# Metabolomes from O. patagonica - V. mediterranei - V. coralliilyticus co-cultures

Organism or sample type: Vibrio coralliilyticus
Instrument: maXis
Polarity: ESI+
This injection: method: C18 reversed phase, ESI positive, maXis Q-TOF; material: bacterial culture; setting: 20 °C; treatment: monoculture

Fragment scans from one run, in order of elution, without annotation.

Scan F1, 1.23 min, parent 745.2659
strong (>30%): 120.0828 165.1022 173.1290 328.1137 397.1367 415.1469 495.1171
medium (5-30%): 147.0752 199.0718 201.1286 244.1289 276.1379 297.0518 310.1028 369.1397 398.1419 426.0948 482.2257 510.2143 513.1213 528.2402 647.2955

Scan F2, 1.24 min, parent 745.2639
strong (>30%): 120.0829 165.1007 199.0715 276.1304 328.1165 397.1346 398.1363 415.1410 426.0817 495.1099 510.2203
medium (5-30%): 147.0747 173.1296 201.1212 241.0821 297.0463 310.1012 387.1486 482.2323 513.1209 608.1981 647.2877

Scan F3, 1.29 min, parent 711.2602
strong (>30%): 227.1074 296.1253 321.1566 413.2054
medium (5-30%): 167.0798 201.0933 225.1084 247.1233 250.1190 274.0904 302.1737 322.1556 326.1707 343.1648 344.1786 349.1454 396.1895 413.1644 414.2082 450.2088 595.2673 613.2894

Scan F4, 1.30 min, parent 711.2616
strong (>30%): 167.0822 296.1221 321.1553 344.1836 413.2047
medium (5-30%): 139.0854 140.0120 199.1068 225.0893 227.1028 229.1181 268.1275 270.1106 367.1801 414.2025 450.1970 478.1982 479.1954 595.2739 596.2740 613.2827 711.2610

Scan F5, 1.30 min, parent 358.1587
strong (>30%): 110.0722 127.0858 129.1013 155.0829 156.0766 167.0851 175.0871 183.1158 195.0788 201.1242 227.1029
medium (5-30%): 102.0524 161.0848 168.1116 181.0977 199.0793 215.1362 223.1564 269.0711 269.1587 270.1644 340.1529

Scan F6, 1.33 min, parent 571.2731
strong (>30%): 187.1080 268.0956
medium (5-30%): 97.0300 129.0682 129.1048 155.1146 169.1275 188.1113 197.1277 201.1209 203.0691 217.1252 240.0972 247.1325 258.1123 286.0981 287.1105 292.1318 328.0983 339.1705 369.1412 483.2066

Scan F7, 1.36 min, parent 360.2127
strong (>30%): 110.0709 152.0829 156.0780 167.0835 183.1125 183.1468 199.1797
medium (5-30%): 103.0611 130.1101 171.1081 175.0684 175.0906 185.1643 189.0754 200.0697 211.9987 212.1511 213.0899 248.1309 259.0991 275.1245 286.1503

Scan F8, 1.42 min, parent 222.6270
strong (>30%): 173.1299
medium (5-30%): 101.0703 102.0485 116.0887 120.1220 128.1072 130.0470 131.0845 132.0747 147.0785 148.1109 155.1207 158.0128 166.1214 167.1277 168.1287 174.1355 181.1003 182.0577 184.0942 187.1487 199.1067

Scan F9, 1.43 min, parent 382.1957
strong (>30%): 207.1515
medium (5-30%): 108.0835 110.0748 120.0817 136.0760 164.1092 166.0875 171.0755 189.0879 192.1006 208.1561 235.1494 240.0951 339.1615 382.1985
weak (<5%): 125.0695 126.0544 165.1088 179.1537 189.1392 200.0667 263.0775

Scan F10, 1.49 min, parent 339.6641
strong (>30%): 235.0825 304.1035 322.1150
medium (5-30%): 110.0758 130.0493 147.0771 191.0650 193.0721 217.0719 218.0548 219.0944 227.1033 236.0873 244.1287 259.0844 280.1645 294.1196 305.1094 323.1443
weak (<5%): 226.1157 244.1712 305.0705

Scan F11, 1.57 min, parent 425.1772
strong (>30%): 134.0430 203.1027 231.0972 245.0786 346.1278
medium (5-30%): 101.1152 110.0737 181.0603 185.0993 199.1108 211.1443 217.0790 217.1208 227.0662 239.0911 244.0981 244.1300 269.1193 314.1737 327.1209 328.1110 347.1311

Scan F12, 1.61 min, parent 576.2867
strong (>30%): 142.1251 152.1044 187.1090 187.1439 197.0920 197.1322 199.1110 214.1206 215.1032 215.1383 217.0823 226.1218 227.1036 234.1075 312.1546 330.1658 331.1657 343.1595 401.2419 428.2185
medium (5-30%): 148.0600 217.1333
